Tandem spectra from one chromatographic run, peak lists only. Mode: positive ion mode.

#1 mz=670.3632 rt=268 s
strong (>30%): 670.3642 653.3253 155.0681 217.1046 177.1106
medium (5-30%): 287.1417 389.1864 609.2950 261.1343 565.3044 199.0959 654.3741 112.0461 133.0836 173.0845 654.3285 199.1183 345.1469 504.2482 243.1494 89.0633 547.2552 152.9523 663.5290 95.0497 331.1818 453.4263 477.2347

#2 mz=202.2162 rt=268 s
strong (>30%): 202.2168
medium (5-30%): 165.1344 143.8263 155.1087 157.1431 190.0099 157.0160 184.2044 184.0102
weak (<5%): 97.9556

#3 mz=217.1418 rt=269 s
strong (>30%): 179.0738 185.0769 183.1025 173.0781 121.1066 155.0171 159.9666 97.0976 182.0710 107.0836
medium (5-30%): 92.0827

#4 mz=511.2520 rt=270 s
strong (>30%): 511.2482 508.3004 267.1026 422.1927 509.3171 400.0933 509.1809 204.1428 238.0553 155.0988 237.0717 469.9736 122.0579 133.0890 370.1642 239.1270 279.1338 248.2377 301.1743 463.1847 379.2070 223.0671 267.1268 147.1134 177.0841 182.0844 127.1101 208.0770

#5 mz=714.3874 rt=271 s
strong (>30%): 714.3901 697.3692
medium (5-30%): 712.3539 173.0754 261.1260 177.0506 217.1044 614.3582 217.1225 227.1252 396.2020 246.1499 265.1772 133.0852 216.2145 243.1525 659.3161 233.0643 243.1246 119.0827 155.0705 477.2309 540.1584 90.9758 180.0754 182.8417 228.1237 307.1655

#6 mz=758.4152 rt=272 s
strong (>30%): 758.4133
medium (5-30%): 389.1802 199.0929 173.0800 742.3873 433.2155 217.1079 697.3519 133.0844 177.1116 155.0741 284.1144 528.8155 741.3822 211.1031 505.1723 401.2312 315.1216 357.6989 376.2126 474.9729 519.1910 756.3813 223.0997 137.0582 305.1600 364.0508 516.1154

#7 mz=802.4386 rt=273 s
strong (>30%): 802.4389 155.0699
medium (5-30%): 173.0792 785.4199 477.2359 327.1479 261.1354 585.6878 133.0836 305.1569 411.0222 176.1118 477.3370 213.1443 154.0902 390.1925 492.2405 111.0739 507.1268 217.1077 159.1153 355.1093 364.2253 137.0652 203.0931 269.1313 299.1009 389.1835

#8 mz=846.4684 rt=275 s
strong (>30%): 846.4684 503.2415
medium (5-30%): 305.1602 557.0696 829.4509 433.2067 808.0149 759.1672 95.0866 820.5744 286.0547 491.4604 345.1444 194.0871 389.1833 131.0679 341.0645 772.3202 478.2325 507.2256 717.7473 247.1646 477.7283 159.0628 692.2171 133.0857 155.0691 207.0617

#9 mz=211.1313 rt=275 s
strong (>30%): 195.1261 93.0716 200.0929 166.0605 105.0302 91.0555 175.1056 132.8988 149.0585 193.1198 125.0965 195.0910 211.1285 156.9711 207.0675
medium (5-30%): 169.1230 133.1005 150.9405 177.0180 167.1228 156.0509 193.2406

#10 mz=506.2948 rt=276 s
strong (>30%): 133.0839 177.1105 221.1318 336.1517 82.8874 451.2531 164.1040 151.0895 124.0808 179.1057 276.1526 99.0427 168.1137 232.1300 89.0582 102.0667 199.1295 126.1057 140.0629 88.0512 146.0929 321.2030 434.3287 335.0955 329.0999 401.2115 497.1753 453.2358

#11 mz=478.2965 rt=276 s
strong (>30%): 124.0891 290.1443 401.1797 307.6744 231.1739 217.1057 236.1147 457.3036 441.2542 76.0224 361.1363 160.9891 175.1582 289.1732 443.2861 476.2868 168.0363 380.1212 277.1148 315.1308 109.1029 280.9102 283.2005 155.0963 267.1458 409.1143 177.0868 145.1022

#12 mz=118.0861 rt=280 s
strong (>30%): 118.0868
medium (5-30%): 118.3528

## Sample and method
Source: Homo sapiens
Mass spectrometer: maXis
Material: skin swab, Face
Time: week 8.5
Method: C18 positive ESI, maXis Q-TOF
Treatment: personal products resumed
Clinical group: healthy
Dataset: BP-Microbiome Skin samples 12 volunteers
